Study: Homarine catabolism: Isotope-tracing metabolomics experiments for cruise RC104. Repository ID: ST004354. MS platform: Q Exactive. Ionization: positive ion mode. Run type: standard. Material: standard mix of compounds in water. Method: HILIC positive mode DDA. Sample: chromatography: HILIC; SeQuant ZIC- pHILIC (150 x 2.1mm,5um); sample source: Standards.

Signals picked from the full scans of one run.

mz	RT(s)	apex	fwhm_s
126.0914	309	7.5e3	57
142.0517	311	8.9e3	119
256.0588	311	8.5e3	57
120.0810	311	7.1e3	49
186.2216	312	7.0e3	39
195.1223	314	8.0e3	10
106.0654	314	6.9e3	25
235.9128	314	6.6e3	31
124.0412	316	2.6e4	20
272.2581	316	7.3e3	95
212.0327	318	8.9e3	13
153.0506	318	7.3e3	44
213.1386	318	6.9e3	125
148.0968	318	6.9e3	15
151.0865	319	9.3e3	103
439.1012	322	2.1e4	49
128.1071	322	8.4e3	91
209.0519	325	8.7e3	62
213.0935	325	7.6e3	16
109.0844	325	6.7e3	52
144.9274	327	2.7e4	73
132.0557	328	7.2e3	47
399.3942	330	7.4e3	75
330.2636	330	6.7e3	54
147.9592	331	8.4e3	49
120.9724	334	1.0e4	44
123.9409	334	9.3e3	61
319.0545	335	1.5e4	88
140.9591	335	6.7e3	32
261.1208	337	2.0e4	65
171.1379	337	8.5e3	42
89.0602	337	7.4e3	131
215.0888	338	8.8e3	43
278.2112	339	1.2e4	31
400.8871	339	1.0e4	46
166.0862	339	9.5e3	56
137.9692	341	1.2e4	9
212.0740	341	7.0e3	36
83.0212	341	6.8e3	9
267.1717	341	6.6e3	27
170.1539	342	7.5e3	17
135.0150	342	7.3e3	56
149.1172	342	7.2e3	62
192.9445	344	8.2e3	28
163.0614	345	2.2e4	32
186.9440	345	1.0e4	44
222.1488	345	6.9e3	30
138.0845	347	2.1e4	16
78.9563	347	1.5e4	73
445.1648	347	7.1e3	28
83.0747	347	6.7e3	46
149.1155	348	7.3e3	39
133.0761	348	6.9e3	18
148.9934	349	1.4e4	64
108.0685	349	8.4e3	12
246.2426	349	6.8e3	46
244.1113	351	9.5e3	10
304.2481	351	8.2e3	24
151.0116	351	6.5e3	63
135.1017	352	1.6e4	31
172.0967	352	8.7e3	25
143.1542	354	1.3e4	80
108.0577	354	1.2e4	58
237.1960	354	9.5e3	51
316.1881	354	8.7e3	60
125.0711	355	2.5e4	48
86.0844	355	1.5e4	24
170.1176	355	1.3e4	10
213.0947	355	7.9e3	15
123.0792	355	7.4e3	116
138.0238	356	2.9e4	7
268.1541	356	8.7e3	34
392.2873	356	8.4e3	10
170.1287	356	8.3e3	130
386.0670	356	8.2e3	34
73.5324	356	7.7e3	105
174.1852	356	7.4e3	119
229.1991	358	1.2e4	117
114.0664	358	8.3e3	91
250.9878	358	7.7e3	9
94.5471	359	2.7e4	15
374.0236	359	1.4e4	30
275.0907	359	1.2e4	15
182.1176	359	1.1e4	11
86.0799	359	1.0e4	36
400.8874	359	9.1e3	5
247.1652	359	9.0e3	26
163.0753	359	8.8e3	16
181.1699	359	7.9e3	32
143.0813	360	2.7e4	30
83.0659	360	1.8e4	23
168.1230	360	1.4e4	48
95.0496	360	1.2e4	28
60.0580	360	1.2e4	22
216.0960	360	1.0e4	14
138.0832	362	2.2e4	8
141.1132	362	1.8e4	18
138.0765	362	1.8e4	21
84.0672	362	1.1e4	16
167.1542	362	9.4e3	26
